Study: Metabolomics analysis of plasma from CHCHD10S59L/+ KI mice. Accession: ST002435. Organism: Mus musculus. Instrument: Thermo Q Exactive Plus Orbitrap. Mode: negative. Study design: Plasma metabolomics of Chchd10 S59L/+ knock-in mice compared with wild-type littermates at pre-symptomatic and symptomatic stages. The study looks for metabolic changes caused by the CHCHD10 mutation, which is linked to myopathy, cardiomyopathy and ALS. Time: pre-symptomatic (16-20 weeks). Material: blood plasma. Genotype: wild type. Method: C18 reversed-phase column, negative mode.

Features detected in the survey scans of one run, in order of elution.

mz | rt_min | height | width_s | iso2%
132.981 | 13.66 | 1.5e5 | 197 | -
351.255 | 13.67 | 2.8e5 | 2 | -
720.447 | 13.68 | 1.4e5 | 4 | -
443.302 | 13.68 | 3.3e5 | 7 | -
768.468 | 13.69 | 1.2e5 | 4 | -
471.381 | 13.69 | 2.3e5 | 3 | -
557.327 | 13.69 | 2.0e5 | 3 | -
356.130 | 13.70 | 2.9e5 | 5 | -
344.281 | 13.70 | 1.8e5 | 3 | -
375.133 | 13.70 | 1.6e5 | 3 | -
227.201 | 13.71 | 5.0e5 | 2 | -
295.189 | 13.71 | 4.0e5 | 2 | -
357.160 | 13.71 | 3.9e5 | 3 | -
297.244 | 13.71 | 3.8e5 | 4 | -
425.148 | 13.71 | 3.2e5 | 3 | -
363.177 | 13.71 | 2.9e5 | 3 | -
561.123 | 13.71 | 2.9e5 | 3 | -
431.164 | 13.71 | 2.9e5 | 2 | -
499.152 | 13.71 | 2.4e5 | 3 | -
567.140 | 13.71 | 1.5e5 | 3 | -
629.110 | 13.71 | 1.9e5 | 3 | -
493.135 | 13.72 | 2.8e5 | 3 | -
114.989 | 13.72 | 1.9e5 | 5 | -
224.185 | 13.72 | 1.4e5 | 3 | -
697.098 | 13.72 | 1.3e5 | 3 | -
365.270 | 13.72 | 1.6e5 | 3 | -
380.160 | 13.72 | 1.3e5 | 10 | -
409.170 | 13.72 | 1.2e5 | 2 | -
445.297 | 13.73 | 5.9e5 | 3 | -
323.154 | 13.74 | 1.4e5 | 12 | -
313.239 | 13.75 | 2.8e5 | 3 | -
435.312 | 13.76 | 8.6e5 | 3 | -
503.300 | 13.76 | 2.1e5 | 2 | -
100.932 | 13.76 | 2.3e5 | 3 | -
299.260 | 13.77 | 5.1e5 | 3 | -
367.247 | 13.77 | 1.3e5 | 3 | -
341.270 | 13.78 | 2.0e5 | 3 | -
146.922 | 13.78 | 1.5e5 | 3 | -
286.247 | 13.78 | 1.5e5 | 4 | -
379.157 | 13.79 | 5.2e5 | 46 | -
115.887 | 13.79 | 1.3e5 | 6 | -
353.231 | 13.80 | 1.9e5 | 3 | -
455.317 | 13.80 | 2.1e5 | 2 | -
666.400 | 13.80 | 2.1e5 | 5 | -
437.292 | 13.80 | 1.9e5 | 3 | -
419.302 | 13.80 | 1.9e5 | 2 | -
114.989 | 13.80 | 1.9e5 | 4 | -
335.260 | 13.80 | 5.0e5 | 2 | -
437.328 | 13.80 | 1.7e5 | 3 | -
407.282 | 13.80 | 1.6e5 | 5 | -
529.282 | 13.81 | 4.4e5 | 3 | -
447.144 | 13.81 | 2.1e5 | 29 | -
403.247 | 13.81 | 1.2e5 | 2 | -
325.148 | 13.82 | 1.6e5 | 20 | -
506.325 | 13.83 | 1.4e5 | 4 | -
312.255 | 13.83 | 3.2e5 | 2 | -
635.338 | 13.83 | 2.9e5 | 9 | -
703.326 | 13.83 | 1.6e5 | 7 | -
118.932 | 13.84 | 1.7e5 | 56 | -
767.244 | 13.84 | 5.4e5 | 3 | 25
770.310 | 13.84 | 1.8e5 | 9 | -
115.952 | 13.84 | 1.3e5 | 4 | -
702.323 | 13.85 | 4.5e5 | 9 | -
634.335 | 13.86 | 9.0e5 | 9 | -
100.925 | 13.86 | 4.6e5 | 18 | -
114.989 | 13.86 | 2.0e5 | 3 | -
421.297 | 13.86 | 3.1e5 | 3 | -
171.102 | 13.87 | 2.0e5 | 3 | -
494.970 | 13.87 | 1.3e5 | 5 | -
583.343 | 13.88 | 5.6e5 | 3 | 11
497.397 | 13.88 | 8.7e5 | 2 | 7
650.405 | 13.88 | 2.5e5 | 5 | -
391.289 | 13.89 | 5.3e5 | 57 | -
100.932 | 13.89 | 2.8e5 | 5 | -
279.128 | 13.89 | 1.8e5 | 8 | -
130.928 | 13.89 | 1.3e5 | 18 | -
326.271 | 13.90 | 3.0e5 | 3 | -
157.086 | 13.90 | 1.8e5 | 3 | -
405.302 | 13.90 | 1.3e5 | 4 | -
529.282 | 13.91 | 3.0e5 | 2 | -
323.107 | 13.93 | 1.5e5 | 7 | -
297.244 | 13.93 | 5.2e5 | 3 | -
313.239 | 13.93 | 1.3e5 | 5 | -
115.932 | 13.93 | 3.5e5 | 3 | -
115.907 | 13.93 | 2.8e5 | 2 | -
112.972 | 13.93 | 1.4e5 | 3 | -
683.435 | 13.94 | 1.3e5 | 5 | -
327.164 | 13.94 | 2.3e5 | 13 | -
114.933 | 13.95 | 8.6e5 | 27 | -
449.328 | 13.95 | 5.8e5 | 5 | -
682.431 | 13.95 | 3.7e5 | 5 | -
712.442 | 13.95 | 2.7e5 | 6 | -
114.989 | 13.96 | 2.4e5 | 27 | -
112.996 | 13.96 | 1.8e5 | 3 | -
517.315 | 13.96 | 1.3e5 | 5 | -
113.988 | 13.96 | 6.3e5 | 235 | -
323.155 | 13.96 | 1.3e5 | 2 | -
407.248 | 13.96 | 1.3e5 | 10 | -
241.217 | 13.97 | 3.0e5 | 3 | -
575.138 | 13.97 | 1.8e5 | 3 | -
